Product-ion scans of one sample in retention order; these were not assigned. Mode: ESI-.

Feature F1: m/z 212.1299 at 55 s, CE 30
- very strong, 60-100%: 148.1114
- strong, 25-60%: 92.0489, 136.0419, 140.9998, 146.0957, 156.0106
- medium, 5-25%: 134.0262

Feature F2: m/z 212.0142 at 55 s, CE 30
- very strong, 60-100%: 148.1113
- strong, 25-60%: 92.0488, 140.9996, 146.0956
- medium, 5-25%: 136.0419, 156.0105, 212.0111

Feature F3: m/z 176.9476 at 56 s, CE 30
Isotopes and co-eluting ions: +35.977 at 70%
- very strong, 60-100%: 156.9412
- medium, 5-25%: 94.9788, 158.9367, 176.9473

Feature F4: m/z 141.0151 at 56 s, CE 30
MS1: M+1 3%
- very strong, 60-100%: 70.9970, 85.1048, 86.0813, 95.9350, 106.0245, 112.8644, 123.1078, 131.1280, 135.1077, 141.0186

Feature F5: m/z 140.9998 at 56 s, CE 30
- very strong, 60-100%: 98.8347, 104.1590, 112.0107, 119.3028

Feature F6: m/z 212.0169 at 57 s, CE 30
- very strong, 60-100%: 148.1114
- strong, 25-60%: 92.0489, 140.9996, 146.0957
- medium, 5-25%: 136.0420, 156.0105, 212.0145

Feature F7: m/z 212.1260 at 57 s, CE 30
- very strong, 60-100%: 148.1113
- strong, 25-60%: 92.0489, 136.0422, 140.9997, 146.0957
- medium, 5-25%: 134.0264, 156.0106

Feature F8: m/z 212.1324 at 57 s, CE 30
- very strong, 60-100%: 148.1113
- strong, 25-60%: 92.0489, 140.9997, 146.0957
- medium, 5-25%: 136.0422, 156.0110
- weak, 0-5%: 134.0263

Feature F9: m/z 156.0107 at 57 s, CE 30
- very strong, 60-100%: 156.0107
- strong, 25-60%: 92.0489
- weak, 0-5%: 78.9717, 79.9794

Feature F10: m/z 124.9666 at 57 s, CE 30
- very strong, 60-100%: 124.9665
- medium, 5-25%: 80.1733, 122.3718

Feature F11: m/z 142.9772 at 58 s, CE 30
- very strong, 60-100%: 142.9771
- strong, 25-60%: 70.1199

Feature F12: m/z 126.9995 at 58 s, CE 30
- very strong, 60-100%: 90.4065, 100.2668

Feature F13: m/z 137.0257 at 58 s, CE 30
- very strong, 60-100%: 94.9790
- medium, 5-25%: 84.9704, 137.0228

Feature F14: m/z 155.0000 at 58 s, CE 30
- very strong, 60-100%: 72.9915
- strong, 25-60%: 74.0355

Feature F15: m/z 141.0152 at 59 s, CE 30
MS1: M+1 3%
- very strong, 60-100%: 74.3519, 78.4283, 78.9266, 100.1053, 141.0190

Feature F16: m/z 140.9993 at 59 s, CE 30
- very strong, 60-100%: 84.3663, 90.1453, 131.0681

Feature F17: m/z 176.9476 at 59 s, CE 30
- very strong, 60-100%: 156.9413
- medium, 5-25%: 94.9790, 158.9367, 176.9473

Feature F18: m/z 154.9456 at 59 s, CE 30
- very strong, 60-100%: 154.9456
- weak, 0-5%: 72.9914, 88.0961, 122.0987

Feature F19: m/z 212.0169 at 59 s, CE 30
- very strong, 60-100%: 148.1114
- strong, 25-60%: 92.0489, 140.9996, 146.0957
- medium, 5-25%: 134.0265, 136.0420, 156.0107

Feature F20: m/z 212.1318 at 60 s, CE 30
- very strong, 60-100%: 148.1114
- strong, 25-60%: 92.0489, 140.9996, 146.0957
- medium, 5-25%: 134.0263, 136.0419, 156.0106, 212.1351

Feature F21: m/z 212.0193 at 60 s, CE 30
- very strong, 60-100%: 148.1115
- strong, 25-60%: 92.0489, 140.9997, 146.0957
- medium, 5-25%: 136.0419, 156.0106
- weak, 0-5%: 134.0263

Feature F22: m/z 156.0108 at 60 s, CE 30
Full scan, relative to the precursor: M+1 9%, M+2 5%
- very strong, 60-100%: 156.0107
- strong, 25-60%: 92.0488
- weak, 0-5%: 78.9715, 79.9795

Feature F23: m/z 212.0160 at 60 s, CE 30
- very strong, 60-100%: 148.1114
- strong, 25-60%: 92.0489, 136.0418, 140.9998, 146.0958
- medium, 5-25%: 134.0263, 156.0106

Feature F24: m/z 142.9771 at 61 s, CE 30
- very strong, 60-100%: 142.9775
- medium, 5-25%: 85.9431

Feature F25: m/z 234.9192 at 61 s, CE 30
- very strong, 60-100%: 234.9195
- strong, 25-60%: 216.9091
- medium, 5-25%: 214.9129
- weak, 0-5%: 114.1125, 174.9516

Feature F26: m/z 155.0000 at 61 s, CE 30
- very strong, 60-100%: 72.9912

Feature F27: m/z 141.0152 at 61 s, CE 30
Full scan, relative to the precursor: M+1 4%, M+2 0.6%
- very strong, 60-100%: 83.7269, 131.5026, 141.0189

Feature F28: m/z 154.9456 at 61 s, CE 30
- very strong, 60-100%: 154.9456
- weak, 0-5%: 72.9911, 79.1073

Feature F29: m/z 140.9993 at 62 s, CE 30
- very strong, 60-100%: 83.7482, 84.0382, 94.1071, 113.3550, 115.5472

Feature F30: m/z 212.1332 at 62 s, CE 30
- very strong, 60-100%: 148.1114
- strong, 25-60%: 92.0488, 140.9999, 146.0957
- medium, 5-25%: 134.0266, 136.0419, 156.0108

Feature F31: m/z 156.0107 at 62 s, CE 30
- very strong, 60-100%: 156.0107
- strong, 25-60%: 92.0488
- weak, 0-5%: 78.9714, 79.9794

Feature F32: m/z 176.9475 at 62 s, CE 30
- very strong, 60-100%: 156.9413
- medium, 5-25%: 94.9791, 158.9361, 176.9474

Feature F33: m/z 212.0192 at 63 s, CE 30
- very strong, 60-100%: 148.1114
- strong, 25-60%: 92.0488, 140.9997, 146.0957
- medium, 5-25%: 134.0265, 136.0419, 156.0106

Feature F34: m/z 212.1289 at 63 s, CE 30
- very strong, 60-100%: 148.1114
- strong, 25-60%: 92.0488, 140.9998, 146.0957
- medium, 5-25%: 134.0263, 136.0419, 156.0105

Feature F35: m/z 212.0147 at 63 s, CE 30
- very strong, 60-100%: 148.1114
- strong, 25-60%: 92.0489, 140.9998, 146.0957
- medium, 5-25%: 134.0265, 136.0422, 156.0106

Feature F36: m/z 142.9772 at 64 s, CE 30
- very strong, 60-100%: 142.9774
- strong, 25-60%: 139.0065
- medium, 5-25%: 70.9787, 133.9815

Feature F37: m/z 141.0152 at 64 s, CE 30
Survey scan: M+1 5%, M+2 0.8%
- very strong, 60-100%: 135.1809, 141.0187

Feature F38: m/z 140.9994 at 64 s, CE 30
- very strong, 60-100%: 72.6208, 107.7146, 114.6391

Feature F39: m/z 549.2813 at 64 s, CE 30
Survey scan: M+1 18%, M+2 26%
- very strong, 60-100%: 78.7137, 102.5261, 221.4199, 242.4945, 279.1462, 519.2109

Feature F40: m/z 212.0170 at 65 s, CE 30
- very strong, 60-100%: 148.1114
- strong, 25-60%: 92.0488, 136.0421, 140.9998, 146.0959
- medium, 5-25%: 134.0264, 156.0109

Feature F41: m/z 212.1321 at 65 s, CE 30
- very strong, 60-100%: 148.1114
- strong, 25-60%: 92.0489, 136.0419, 140.9998, 146.0957
- medium, 5-25%: 156.0107
- weak, 0-5%: 134.0265

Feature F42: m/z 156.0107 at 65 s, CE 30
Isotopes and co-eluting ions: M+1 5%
- very strong, 60-100%: 156.0107
- strong, 25-60%: 92.0489
- weak, 0-5%: 78.9717, 79.9795

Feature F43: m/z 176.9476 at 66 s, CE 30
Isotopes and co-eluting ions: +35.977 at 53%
- very strong, 60-100%: 156.9413
- medium, 5-25%: 94.9788, 158.9374, 176.9473

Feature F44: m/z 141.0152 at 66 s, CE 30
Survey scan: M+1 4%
- very strong, 60-100%: 70.7086, 79.2804, 98.7908, 103.8668, 117.5369, 141.0185

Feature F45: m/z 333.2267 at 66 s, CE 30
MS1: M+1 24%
- very strong, 60-100%: 314.8722
- strong, 25-60%: 201.5347
- medium, 5-25%: 114.3254

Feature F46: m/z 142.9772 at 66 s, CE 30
- very strong, 60-100%: 142.9772
- medium, 5-25%: 83.0176, 116.0241, 118.0884

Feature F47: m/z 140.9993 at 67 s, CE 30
- very strong, 60-100%: 90.4718

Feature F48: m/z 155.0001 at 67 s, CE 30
- very strong, 60-100%: 72.9913
- strong, 25-60%: 111.9273

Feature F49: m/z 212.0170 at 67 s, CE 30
- very strong, 60-100%: 148.1114
- strong, 25-60%: 92.0489, 136.0419, 140.9997, 146.0956
- medium, 5-25%: 134.0263, 156.0108

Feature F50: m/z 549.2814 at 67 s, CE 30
- very strong, 60-100%: 203.1354, 427.2199, 535.6718, 536.9364

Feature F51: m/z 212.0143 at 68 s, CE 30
- very strong, 60-100%: 148.1114
- strong, 25-60%: 92.0489, 140.9996, 146.0957
- medium, 5-25%: 136.0419, 156.0107
- weak, 0-5%: 134.0262

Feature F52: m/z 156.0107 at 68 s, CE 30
- very strong, 60-100%: 156.0108
- strong, 25-60%: 92.0489
- weak, 0-5%: 78.9717, 79.9792

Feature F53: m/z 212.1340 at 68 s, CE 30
- very strong, 60-100%: 148.1114
- strong, 25-60%: 92.0488, 140.9997, 146.0957
- medium, 5-25%: 134.0266, 136.0419, 156.0107

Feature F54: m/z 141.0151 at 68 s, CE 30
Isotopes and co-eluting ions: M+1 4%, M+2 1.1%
- very strong, 60-100%: 73.2684, 75.9734, 102.6197

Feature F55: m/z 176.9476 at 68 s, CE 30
- very strong, 60-100%: 156.9413
- medium, 5-25%: 94.9789, 158.9364, 176.9474

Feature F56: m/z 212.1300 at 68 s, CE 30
- very strong, 60-100%: 148.1115
- strong, 25-60%: 92.0488, 136.0421, 140.9999, 146.0957
- medium, 5-25%: 156.0106, 197.2102

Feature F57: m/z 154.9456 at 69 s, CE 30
- very strong, 60-100%: 154.9456
- weak, 0-5%: 72.9910

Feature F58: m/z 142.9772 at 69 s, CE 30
- very strong, 60-100%: 83.3906, 90.2593, 128.7747, 142.9774

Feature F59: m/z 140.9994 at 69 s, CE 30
- very strong, 60-100%: 116.8914

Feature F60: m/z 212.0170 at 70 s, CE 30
- very strong, 60-100%: 148.1114
- strong, 25-60%: 92.0488, 140.9997, 146.0957
- medium, 5-25%: 134.0264, 136.0418, 156.0104

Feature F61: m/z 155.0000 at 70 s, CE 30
- very strong, 60-100%: 154.9456

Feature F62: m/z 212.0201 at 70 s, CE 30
- very strong, 60-100%: 148.1114
- strong, 25-60%: 92.0488, 140.9998, 146.0958
- medium, 5-25%: 136.0420, 156.0107

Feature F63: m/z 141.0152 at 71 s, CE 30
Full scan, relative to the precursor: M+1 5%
- very strong, 60-100%: 117.3142, 141.0190

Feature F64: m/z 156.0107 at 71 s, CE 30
- very strong, 60-100%: 156.0108
- strong, 25-60%: 92.0489
- weak, 0-5%: 78.9716, 79.9795

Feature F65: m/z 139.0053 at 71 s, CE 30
- very strong, 60-100%: 96.9584
- strong, 25-60%: 139.0056
- medium, 5-25%: 98.6950
- weak, 0-5%: 137.4461

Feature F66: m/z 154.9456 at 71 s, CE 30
- very strong, 60-100%: 154.9456
- weak, 0-5%: 105.9901

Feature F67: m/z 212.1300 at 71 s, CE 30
- very strong, 60-100%: 148.1115
- strong, 25-60%: 92.0488, 140.9997, 146.0957
- medium, 5-25%: 134.0265, 136.0421, 156.0107, 212.1320

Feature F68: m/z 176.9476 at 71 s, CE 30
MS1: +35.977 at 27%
- very strong, 60-100%: 156.9413
- medium, 5-25%: 94.9789, 158.9371, 176.9473

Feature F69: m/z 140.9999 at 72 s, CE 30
- very strong, 60-100%: 71.8294, 75.9993, 120.2551, 135.0318

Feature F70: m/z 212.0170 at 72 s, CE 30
- very strong, 60-100%: 148.1113
- strong, 25-60%: 92.0488, 140.9998, 146.0957
- medium, 5-25%: 134.0262, 136.0420, 156.0107

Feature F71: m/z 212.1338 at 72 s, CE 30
- very strong, 60-100%: 148.1114
- strong, 25-60%: 92.0489, 140.9998, 146.0957
- medium, 5-25%: 136.0419, 156.0108

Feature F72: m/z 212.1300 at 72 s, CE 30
- very strong, 60-100%: 148.1114
- strong, 25-60%: 92.0488, 140.9997, 146.0957
- medium, 5-25%: 136.0419, 156.0108

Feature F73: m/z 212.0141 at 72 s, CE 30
- very strong, 60-100%: 148.1114
- strong, 25-60%: 92.0489, 140.9998, 146.0958
- medium, 5-25%: 134.0263, 136.0421, 156.0108

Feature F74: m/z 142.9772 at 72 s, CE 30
- very strong, 60-100%: 142.9769
- medium, 5-25%: 74.6007, 84.3175

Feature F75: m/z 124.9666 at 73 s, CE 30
- very strong, 60-100%: 124.9666
- strong, 25-60%: 92.4984
- medium, 5-25%: 98.7636, 122.2019

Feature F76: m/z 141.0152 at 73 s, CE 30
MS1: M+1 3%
- very strong, 60-100%: 70.7437, 72.8113, 79.1176

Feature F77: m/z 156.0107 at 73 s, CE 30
- very strong, 60-100%: 156.0108
- strong, 25-60%: 92.0488
- weak, 0-5%: 78.9715

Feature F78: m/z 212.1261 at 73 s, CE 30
- very strong, 60-100%: 148.1115
- strong, 25-60%: 92.0488, 136.0420, 140.9998, 146.0957
- medium, 5-25%: 134.0266, 156.0107

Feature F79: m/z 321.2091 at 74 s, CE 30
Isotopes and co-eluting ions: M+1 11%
- very strong, 60-100%: 321.2089
- strong, 25-60%: 96.9584
- weak, 0-5%: 173.8124, 203.1336

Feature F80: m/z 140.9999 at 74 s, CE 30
- very strong, 60-100%: 71.9591, 80.8981, 81.0536, 85.0264, 104.0634, 112.1231, 113.0262, 133.0837, 135.1328, 137.0355

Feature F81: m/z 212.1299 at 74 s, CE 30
- very strong, 60-100%: 148.1114
- strong, 25-60%: 92.0490, 136.0420, 140.9998, 146.0957
- medium, 5-25%: 134.0265, 156.0108

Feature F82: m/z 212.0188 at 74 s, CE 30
- very strong, 60-100%: 148.1114
- strong, 25-60%: 92.0489, 140.9998, 146.0957
- medium, 5-25%: 134.0266, 136.0419, 156.0108

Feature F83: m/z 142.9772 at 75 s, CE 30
- very strong, 60-100%: 142.9775
- strong, 25-60%: 104.0487, 108.9210

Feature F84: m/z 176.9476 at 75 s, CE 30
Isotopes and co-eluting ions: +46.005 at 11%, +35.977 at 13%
- very strong, 60-100%: 156.9413
- medium, 5-25%: 94.9788, 158.9370, 176.9475

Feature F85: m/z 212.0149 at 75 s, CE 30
- very strong, 60-100%: 148.1114
- strong, 25-60%: 92.0489, 136.0419, 140.9997, 146.0957
- medium, 5-25%: 134.0264, 156.0108, 212.0120

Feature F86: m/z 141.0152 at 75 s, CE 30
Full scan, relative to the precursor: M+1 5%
- very strong, 60-100%: 141.0185

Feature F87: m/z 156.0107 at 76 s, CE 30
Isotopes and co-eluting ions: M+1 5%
- very strong, 60-100%: 156.0108
- strong, 25-60%: 92.0489
- weak, 0-5%: 78.9718, 79.9795

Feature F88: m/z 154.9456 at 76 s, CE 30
- very strong, 60-100%: 154.9456
- weak, 0-5%: 154.9067, 154.9767

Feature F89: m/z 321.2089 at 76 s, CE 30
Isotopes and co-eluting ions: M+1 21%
- very strong, 60-100%: 321.2089
- strong, 25-60%: 96.9584
- weak, 0-5%: 82.0976, 115.0103, 201.8074

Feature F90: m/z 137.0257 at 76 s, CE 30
- very strong, 60-100%: 94.9789
- medium, 5-25%: 74.7615, 76.9684

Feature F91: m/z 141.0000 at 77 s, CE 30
- very strong, 60-100%: 76.1637, 87.9868, 111.4859

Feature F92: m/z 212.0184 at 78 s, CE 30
- very strong, 60-100%: 148.1114
- strong, 25-60%: 92.0488, 136.0420, 140.9998, 146.0957
- medium, 5-25%: 134.0264, 156.0107

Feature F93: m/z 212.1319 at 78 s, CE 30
- very strong, 60-100%: 148.1114
- strong, 25-60%: 92.0488, 140.9998, 146.0956
- medium, 5-25%: 134.0261, 136.0419, 156.0108, 212.1359

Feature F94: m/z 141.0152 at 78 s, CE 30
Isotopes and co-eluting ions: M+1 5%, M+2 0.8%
- very strong, 60-100%: 104.7025, 122.5208, 141.0189

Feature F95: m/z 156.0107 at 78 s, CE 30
- very strong, 60-100%: 156.0107
- strong, 25-60%: 92.0488
- weak, 0-5%: 79.9794

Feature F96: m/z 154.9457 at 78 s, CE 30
- very strong, 60-100%: 154.9456
- weak, 0-5%: 73.0280

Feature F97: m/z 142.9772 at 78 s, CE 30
- very strong, 60-100%: 142.9774
- strong, 25-60%: 73.4021, 94.0523

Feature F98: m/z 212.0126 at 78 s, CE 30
- very strong, 60-100%: 148.1115
- strong, 25-60%: 92.0489, 140.9997, 146.0957
- medium, 5-25%: 134.0263, 136.0420, 156.0108

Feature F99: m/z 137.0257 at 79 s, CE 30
- very strong, 60-100%: 94.9788
- medium, 5-25%: 76.9687, 137.0232

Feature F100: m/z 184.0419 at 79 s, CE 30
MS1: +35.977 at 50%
- very strong, 60-100%: 184.0419
- medium, 5-25%: 166.0313
- weak, 0-5%: 76.9683, 111.9993, 129.9945

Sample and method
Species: Homo sapiens
Instrument: Thermo Q Exactive Plus Orbitrap
Material: jejunum lumen supernatant
Method: CSH, negative mode
Time: time point 7
Sample: factor: Time point 7
Project: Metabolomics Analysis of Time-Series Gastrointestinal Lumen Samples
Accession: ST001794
